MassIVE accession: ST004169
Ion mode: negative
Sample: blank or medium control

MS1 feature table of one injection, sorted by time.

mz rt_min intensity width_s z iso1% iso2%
116.042 7.01 6.4e4 26 - - -
139.974 7.04 9.9e4 64 - - -
388.032 7.04 9.8e4 90 - - -
290.015 7.04 8.3e4 48 - - -
83.012 7.04 5.6e4 28 - - -
124.960 7.04 5.4e4 24 - - -
96.976 7.08 1.3e5 110 - - -
174.980 7.08 7.9e4 18 - - -
317.053 7.08 7.7e4 34 - - -
198.012 7.11 1.1e5 120 - - -
90.026 7.11 9.1e4 90 - - -
290.042 7.11 8.6e4 36 - - -
184.060 7.11 6.8e4 10 - - -
171.013 7.15 1.1e5 80 - - -
250.144 7.15 8.5e4 24 - - -
173.993 7.15 7.4e4 84 - - -
398.019 7.18 6.7e4 14 - - -
263.005 7.18 5.7e4 14 - - -
390.048 7.21 7.8e4 12 - - -
273.088 7.21 7.5e4 28 - - -
208.044 7.21 6.0e4 8 - - -
368.035 7.24 1.1e5 18 - - -
112.050 7.24 1.0e5 32 - - -
82.028 7.24 1.0e5 92 - - -
225.024 7.24 1.0e5 40 - - -
99.007 7.24 9.3e4 18 - - -
330.027 7.24 8.9e4 68 - - -
154.946 7.24 8.6e4 32 - - -
199.036 7.24 7.7e4 48 - - -
153.029 7.24 6.9e4 24 - - -
208.017 7.28 1.4e5 12 - - -
115.002 7.28 1.1e5 14 - - -
192.004 7.28 9.6e4 138 - - -
237.004 7.28 8.5e4 50 - - -
115.050 7.28 6.9e4 32 - - -
136.005 7.28 5.8e4 24 - - -
125.004 7.31 1.2e5 132 - - -
113.059 7.31 1.1e5 319 - - -
208.038 7.31 1.0e5 22 - - -
303.232 7.31 9.4e4 20 - - -
185.028 7.31 9.2e4 110 - - -
116.933 7.31 6.4e4 20 - - -
301.010 7.31 6.0e4 20 - - -
214.036 7.31 5.7e4 10 - - -
293.053 7.34 1.1e5 76 - - -
216.015 7.34 9.6e4 20 - - -
197.030 7.34 9.1e4 22 - - -
212.074 7.34 9.0e4 76 - - -
175.010 7.34 8.5e4 34 - - -
94.991 7.34 6.6e4 16 - - -
129.029 7.34 5.8e4 16 - - -
128.011 7.38 1.2e5 44 - - -
142.003 7.38 8.1e4 48 - - -
186.932 7.38 7.3e4 18 - - -
237.016 7.38 5.9e4 12 - - -
406.900 7.41 1.1e5 24 - - -
238.107 7.41 9.9e4 32 - - -
131.011 7.41 7.7e4 46 - - -
173.514 7.44 1.4e5 74 - - -
156.011 7.44 8.4e4 14 - - -
293.041 7.44 5.9e4 18 - - -
278.042 7.48 8.5e4 102 - - -
153.019 7.48 8.2e4 10 - - -
183.101 7.48 7.9e4 36 - - -
319.021 7.48 6.9e4 14 - - -
253.216 7.51 9.9e4 62 - - -
327.037 7.51 8.3e4 32 - - -
178.015 7.51 6.1e4 16 - - -
141.936 7.55 9.1e4 50 - - -
409.053 7.55 8.2e4 50 - - -
243.024 7.55 8.0e4 16 - - -
122.006 7.55 5.9e4 32 - - -
265.147 7.58 7.2e4 16 - - -
338.053 7.58 6.6e4 26 - - -
390.047 7.58 6.0e4 26 - - -
155.992 7.61 1.4e5 48 - - -
208.017 7.61 1.3e5 36 - - -
196.035 7.61 7.7e4 86 - - -
130.057 7.61 6.8e4 30 - - -
280.235 7.61 6.0e4 14 - - -
121.039 7.64 7.8e4 34 - - -
197.030 7.64 6.6e4 40 - - -
210.041 7.64 6.3e4 14 - - -
124.002 7.68 8.4e4 30 - - -
189.023 7.68 7.6e4 68 - - -
212.010 7.71 8.9e4 10 - - -
173.044 7.71 8.4e4 54 - - -
208.011 7.71 7.0e4 52 - - -
116.042 7.71 6.3e4 18 - - -
279.251 7.71 6.1e4 18 - - -
250.000 7.71 5.2e4 18 - - -
235.169 7.74 7.5e4 44 - - -
92.024 7.78 8.4e4 16 - - -
153.029 7.78 8.3e4 148 - - -
266.042 7.78 5.4e4 12 - - -
133.085 7.78 4.5e4 12 - - -
136.008 7.81 1.6e5 56 - - -
103.997 7.81 1.3e5 165 - - -
147.029 7.81 8.2e4 68 - - -
208.039 7.81 5.4e4 18 - - -
